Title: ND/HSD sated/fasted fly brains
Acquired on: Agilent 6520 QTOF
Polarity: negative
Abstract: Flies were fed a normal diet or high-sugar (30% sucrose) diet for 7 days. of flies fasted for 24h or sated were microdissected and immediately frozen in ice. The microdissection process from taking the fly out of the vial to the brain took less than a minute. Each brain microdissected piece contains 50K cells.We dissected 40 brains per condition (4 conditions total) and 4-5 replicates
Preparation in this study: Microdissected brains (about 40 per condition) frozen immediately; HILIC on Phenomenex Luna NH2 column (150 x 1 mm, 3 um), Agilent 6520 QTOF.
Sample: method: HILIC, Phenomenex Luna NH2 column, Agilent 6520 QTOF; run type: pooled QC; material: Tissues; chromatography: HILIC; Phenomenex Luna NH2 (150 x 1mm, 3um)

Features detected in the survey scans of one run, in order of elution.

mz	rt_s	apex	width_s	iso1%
413.855	1462	1.4e3	9	-
330.846	1462	1.3e3	6	-
233.042	1462	1.0e3	29	-
379.907	1462	9.8e2	23	-
314.897	1463	1.3e3	19	-
683.792	1464	7.7e2	22	-
374.858	1465	1.3e3	11	-
554.815	1465	1.0e3	143	-
253.018	1465	9.5e2	28	-
176.045	1466	1.4e3	109	-
270.928	1466	9.9e2	7	-
350.855	1466	7.4e2	6	-
339.895	1467	1.2e3	57	-
198.955	1467	9.6e2	7	-
492.795	1468	8.1e2	17	-
275.882	1469	9.9e2	50	-
551.821	1469	9.1e2	6	-
399.865	1470	1.4e3	45	-
287.912	1470	8.2e2	11	-
379.908	1471	8.6e2	24	-
255.232	1473	1.3e3	24	-
176.981	1473	9.6e2	12	-
198.952	1473	8.8e2	5	-
216.917	1473	7.9e2	27	-
254.955	1474	1.2e3	12	-
378.991	1474	9.6e2	33	-
339.897	1474	8.8e2	4	-
614.782	1474	7.8e2	47	-
175.956	1475	8.3e2	43	-
350.854	1475	7.5e2	10	-
295.885	1476	8.1e2	25	-
196.911	1477	1.4e3	11	-
638.782	1478	2.1e3	330	-
276.881	1478	1.0e3	27	-
366.887	1478	9.0e2	36	-
296.881	1478	8.1e2	20	-
254.907	1479	2.1e3	37	-
380.905	1480	1.9e3	61	-
197.039	1480	1.4e3	54	-
259.921	1481	2.4e3	236	-
152.932	1481	1.0e3	33	-
288.910	1482	2.5e3	77	-
272.881	1482	1.7e3	36	-
255.234	1482	1.2e3	18	-
432.829	1482	1.1e3	56	-
253.022	1482	9.9e2	21	-
271.880	1482	7.7e2	53	-
580.813	1483	2.1e3	189	-
186.975	1483	1.8e3	146	-
499.842	1483	1.4e3	193	-
212.913	1484	1.4e3	44	-
319.891	1484	8.9e2	10	-
208.069	1484	8.2e2	55	-
400.859	1484	7.5e2	37	-
330.842	1485	1.0e3	7	-
270.928	1485	1.0e3	6	-
287.909	1485	8.8e2	24	-
343.997	1485	8.6e2	32	-
317.894	1485	7.4e2	10	-
413.874	1486	1.3e3	9	-
1002.922	1486	1.2e3	134	-
120.040	1486	8.4e2	5	-
374.857	1487	1.4e3	8	-
408.875	1487	7.9e2	23	-
330.905	1488	1.8e3	15	-
390.864	1488	1.5e3	43	-
596.812	1488	1.4e3	82	-
254.956	1488	1.1e3	14	-
478.834	1488	8.8e2	23	-
392.853	1488	8.3e2	30	-
176.932	1489	1.9e3	17	-
252.925	1489	1.6e3	8	-
314.891	1489	1.6e3	33	-
491.802	1489	9.0e2	31	-
287.912	1489	8.9e2	22	-
332.890	1489	8.9e2	14	-
735.769	1489	7.4e2	72	-
358.880	1490	1.9e3	160	-
275.880	1490	1.2e3	14	-
655.793	1490	1.2e3	152	-
216.913	1490	8.3e2	9	-
339.896	1491	1.5e3	85	-
639.782	1491	1.3e3	154	-
276.880	1491	9.5e2	8	-
356.998	1491	7.7e2	12	-
501.838	1492	1.3e3	129	-
502.838	1492	9.5e2	31	-
716.760	1492	8.5e2	108	-
516.815	1493	7.9e2	11	-
630.792	1493	7.8e2	78	51
551.810	1493	7.4e2	14	-
150.935	1494	1.2e3	15	-
285.047	1494	1.0e3	23	-
296.881	1494	7.3e2	14	-
416.871	1495	1.8e3	128	-
734.769	1495	1.2e3	175	-
198.957	1495	1.1e3	11	-
295.887	1495	8.4e2	43	-
137.937	1496	2.0e3	207	-
458.830	1496	2.0e3	251	-
595.789	1496	1.3e3	63	-
176.979	1496	1.0e3	15	-
276.929	1496	8.9e2	25	-
314.897	1497	1.2e3	10	-
478.831	1497	9.3e2	9	-
255.233	1497	7.7e2	35	-
455.835	1498	1.9e3	220	-
212.913	1499	1.5e3	23	-
550.768	1499	9.9e2	100	-
581.813	1499	8.1e2	100	-
492.799	1499	7.5e2	63	-
683.790	1500	9.2e2	102	-
681.792	1500	8.7e2	204	-
275.882	1500	8.4e2	5	-
248.871	1500	8.1e2	35	-
196.904	1501	1.7e3	21	-
276.880	1501	1.1e3	15	-
168.963	1501	1.1e3	62	-
339.899	1501	9.7e2	11	-
248.971	1501	8.1e2	30	-
260.919	1502	2.0e3	86	-
379.908	1502	1.1e3	12	-
622.820	1502	1.0e3	154	-
439.875	1503	2.2e3	173	-
560.809	1503	1.0e3	15	-
658.784	1504	8.5e2	11	-
134.972	1506	1.3e3	98	-
516.810	1506	8.7e2	7	-
657.792	1507	1.4e3	226	-
295.890	1507	1.0e3	7	-
372.863	1508	2.3e3	94	-
275.880	1508	8.2e2	11	-
716.759	1508	7.8e2	58	-
516.800	1509	9.3e2	22	-
330.900	1510	1.6e3	20	-
150.938	1510	1.4e3	38	-
637.785	1510	1.1e3	160	-
672.754	1510	1.1e3	65	-
700.796	1510	1.0e3	143	-
317.889	1510	8.1e2	35	-
176.932	1511	2.2e3	82	-
478.835	1511	8.8e2	71	-
413.861	1512	1.7e3	18	-
288.910	1513	2.4e3	82	-
176.977	1513	1.2e3	25	-
330.843	1514	1.0e3	7	-
287.910	1514	1.0e3	23	-
285.046	1514	9.8e2	5	-
759.768	1514	9.1e2	181	-
392.857	1514	8.5e2	47	-
271.881	1514	8.1e2	9	-
378.991	1514	7.4e2	29	-
176.045	1515	1.2e3	106	-
502.835	1515	9.3e2	37	-
198.950	1515	8.0e2	8	-
254.908	1516	1.7e3	21	-
314.891	1516	1.5e3	31	-
254.953	1516	1.1e3	15	-
306.075	1516	8.3e2	67	-
348.858	1516	7.9e2	28	-
235.918	1517	9.2e2	50	-
313.896	1517	8.1e2	8	-
374.852	1518	1.2e3	9	-
550.772	1518	7.8e2	8	-
761.764	1519	7.7e2	119	-
538.799	1520	7.7e2	30	-
1041.040	1521	1.4e3	77	-
332.888	1521	1.0e3	36	-
276.929	1521	9.5e2	7	-
312.985	1524	7.6e2	15	-
150.938	1525	1.4e3	24	-
550.764	1525	9.8e2	32	-
285.047	1525	9.7e2	11	-
630.794	1525	9.0e2	37	-
330.903	1526	1.6e3	17	-
551.808	1526	7.6e2	12	-
174.058	1526	7.3e2	5	-
276.881	1527	9.1e2	14	-
272.881	1528	1.4e3	33	-
141.016	1528	9.1e2	25	-
195.938	1528	7.4e2	28	-
152.934	1528	7.3e2	19	-
560.806	1529	1.2e3	152	-
431.835	1529	8.6e2	50	-
432.829	1530	1.2e3	36	-
491.801	1530	1.0e3	41	-
212.915	1531	1.4e3	55	-
330.846	1531	1.2e3	17	-
253.020	1531	1.0e3	68	-
275.881	1531	9.9e2	35	-
639.780	1532	1.1e3	28	-
255.232	1532	8.0e2	11	-
208.071	1532	7.2e2	17	-
413.875	1533	1.5e3	11	-
254.958	1533	1.2e3	11	-
295.886	1534	9.0e2	23	-
168.963	1534	8.9e2	28	-
535.084	1534	8.2e2	20	-
176.981	1535	9.6e2	10	-
276.926	1535	8.0e2	9	-
516.806	1535	7.4e2	9	-
196.906	1537	1.5e3	8	-
348.854	1537	1.1e3	6	-
313.897	1537	7.9e2	36	-
254.907	1538	1.8e3	53	-
374.854	1538	1.5e3	47	-
390.865	1538	1.2e3	57	43
640.780	1538	1.0e3	116	-
216.915	1538	7.9e2	8	-
285.047	1538	7.8e2	28	-
59.014	1538	7.3e2	13	-
392.852	1539	8.3e2	13	-
248.973	1540	9.3e2	15	-
354.855	1541	1.7e3	137	-
330.896	1541	1.7e3	7	-
186.975	1541	1.5e3	32	-
276.879	1541	1.0e3	18	-
272.884	1542	1.2e3	11	-
270.929	1543	9.1e2	9	-
171.139	1543	8.2e2	11	-
658.791	1544	9.9e2	158	-
640.786	1544	8.3e2	12	-
175.954	1544	7.2e2	37	-
254.957	1545	1.1e3	14	-
276.928	1545	8.2e2	5	-
613.786	1551	8.8e2	194	-
502.841	1551	8.2e2	10	-
275.878	1552	9.6e2	9	-
332.886	1552	7.8e2	21	-
595.790	1553	1.1e3	24	-
501.840	1555	1.1e3	29	-
491.797	1556	8.2e2	10	-
452.830	1556	8.2e2	16	-
208.068	1556	7.9e2	20	-
380.904	1558	1.7e3	88	-
255.234	1558	9.6e2	45	-
198.957	1558	8.8e2	19	-
348.859	1558	7.8e2	17	-
490.801	1559	2.0e3	335	-
137.938	1560	1.4e3	8	-
516.799	1561	9.4e2	5	-
295.887	1562	7.9e2	6	-
272.885	1564	1.1e3	8	-
186.978	1565	9.8e2	8	-
295.892	1566	8.0e2	13	-
392.853	1566	7.3e2	43	-
272.879	1568	1.2e3	10	-
700.797	1568	8.2e2	17	-
373.860	1568	7.6e2	46	-
516.808	1569	8.6e2	10	-
275.879	1573	1.0e3	5	-
416.872	1575	1.5e3	37	-
505.989	1575	1.3e3	19	-
502.834	1575	9.1e2	26	-
313.902	1576	8.2e2	22	-
596.808	1577	1.4e3	48	-
212.912	1577	1.1e3	11	-
550.763	1577	8.2e2	5	-
177.037	1577	7.2e2	13	-
339.897	1578	1.0e3	21	-
639.784	1579	1.3e3	57	-
314.893	1580	1.3e3	8	-
313.894	1580	8.2e2	10	-
413.847	1581	1.7e3	7	-
330.849	1581	1.0e3	49	-
216.918	1581	7.8e2	18	-
716.761	1581	7.7e2	48	-
595.787	1582	1.0e3	22	-
332.886	1582	1.0e3	23	-
276.881	1582	8.0e2	25	-
516.804	1583	1.1e3	57	-
196.907	1584	1.4e3	27	-
390.867	1584	1.2e3	17	-
492.799	1584	7.4e2	45	-
330.905	1585	1.6e3	45	-
233.044	1585	9.3e2	15	-
311.903	1586	2.0e3	264	-
408.820	1586	7.6e2	9	-
276.925	1586	7.6e2	14	-
353.855	1587	1.4e3	18	-
150.937	1587	1.1e3	13	-
317.889	1587	8.9e2	30	-
288.908	1588	2.7e3	13	-
198.953	1588	9.3e2	32	-
337.064	1588	7.8e2	24	-
340.896	1588	7.4e2	46	-
838.744	1588	7.4e2	191	66
1041.042	1589	1.3e3	54	-
416.869	1589	1.3e3	10	-
550.771	1591	7.7e2	10	-
672.753	1592	7.8e2	64	-
551.814	1593	7.9e2	31	-
374.855	1594	1.2e3	38	-
254.953	1594	1.0e3	13	-
492.795	1594	8.9e2	4	-
390.865	1595	1.0e3	38	-
196.907	1596	1.8e3	10	-
254.906	1596	1.7e3	21	-
354.852	1596	1.5e3	14	-
432.831	1596	1.2e3	92	-
364.892	1596	1.1e3	7	-
254.960	1596	9.4e2	10	-
176.934	1598	1.6e3	18	-
272.881	1598	1.2e3	20	-
554.821	1598	1.0e3	8	-
596.805	1598	1.0e3	11	-
700.793	1598	9.6e2	30	59
593.781	1598	7.3e2	29	-
271.882	1598	7.2e2	10	-
314.891	1599	1.3e3	17	-
252.927	1599	1.2e3	10	-
197.038	1599	1.2e3	36	-
143.108	1599	8.3e2	22	-
168.963	1599	8.0e2	54	-
275.880	1600	9.1e2	22	-
492.802	1600	8.1e2	83	-
478.831	1600	7.6e2	8	-
550.768	1601	1.1e3	91	-
491.800	1601	8.0e2	40	-
196.904	1603	1.8e3	8	-
595.795	1604	1.0e3	15	-
358.881	1605	1.9e3	40	-
332.878	1605	1.0e3	11	-
330.906	1606	1.5e3	33	-
150.939	1606	1.4e3	20	-
212.911	1606	1.3e3	7	-
452.829	1606	9.0e2	11	-
372.865	1607	2.2e3	112	-
176.979	1607	9.6e2	55	-
596.814	1608	1.4e3	25	-
956.976	1608	1.0e3	25	-
306.075	1608	8.0e2	31	-
366.887	1610	8.4e2	40	-
236.914	1610	7.6e2	25	-
175.955	1611	8.9e2	18	-
716.756	1611	7.9e2	17	-
174.057	1611	7.4e2	7	-
594.776	1612	2.3e3	397	-
176.932	1612	1.7e3	22	-
285.048	1612	9.5e2	35	-
700.791	1612	8.7e2	6	-
612.791	1613	1.3e3	11	-
150.937	1613	1.2e3	12	-
554.817	1613	1.1e3	170	-
330.848	1613	9.3e2	46	-
452.830	1613	7.8e2	30	-
812.745	1613	7.5e2	61	-
276.927	1614	1.0e3	20	-
212.915	1614	9.9e2	23	-
630.792	1614	8.6e2	83	-
804.765	1614	7.8e2	132	53
735.769	1614	7.4e2	41	-
639.788	1615	1.0e3	6	-
138.937	1616	1.7e3	115	-
655.792	1616	1.1e3	26	-
276.931	1616	1.1e3	30	-
478.838	1616	8.5e2	16	-
311.904	1617	2.4e3	60	-
253.020	1617	1.1e3	53	-
198.955	1617	9.0e2	25	-
416.873	1618	1.8e3	101	-
520.848	1618	1.7e3	275	-
152.934	1618	9.0e2	8	-
319.889	1618	7.8e2	58	-
254.907	1619	2.0e3	58	-
663.788	1619	1.2e3	8	58
459.829	1619	7.4e2	24	-
272.881	1620	1.4e3	22	-
276.880	1620	1.0e3	28	-
254.955	1620	1.0e3	35	-
681.797	1620	7.6e2	5	-
499.842	1621	1.5e3	91	-
235.921	1621	9.7e2	18	-
416.274	1621	9.1e2	11	-
291.086	1621	9.0e2	11	-
379.909	1622	1.1e3	61	-
681.789	1622	8.5e2	8	-
491.803	1622	7.8e2	86	-
581.814	1622	7.3e2	124	-
295.889	1623	9.8e2	41	-
259.921	1624	2.6e3	63	-
656.792	1624	2.2e3	329	-
458.828	1624	2.0e3	7	-
134.972	1624	1.1e3	62	-
551.815	1624	8.9e2	23	-
353.858	1625	2.0e3	72	-
371.868	1625	1.9e3	133	-
580.814	1625	1.8e3	133	-
354.856	1625	1.8e3	29	-
314.892	1625	1.3e3	17	-
700.800	1625	1.1e3	33	-
640.780	1625	9.1e2	32	-
630.799	1625	8.1e2	14	-
761.766	1625	8.0e2	92	-
94.980	1625	8.0e2	13	-
198.953	1625	7.5e2	6	-
175.958	1625	7.5e2	15	-
415.874	1626	2.4e3	339	-
313.902	1626	1.0e3	22	-
320.885	1626	8.6e2	18	-
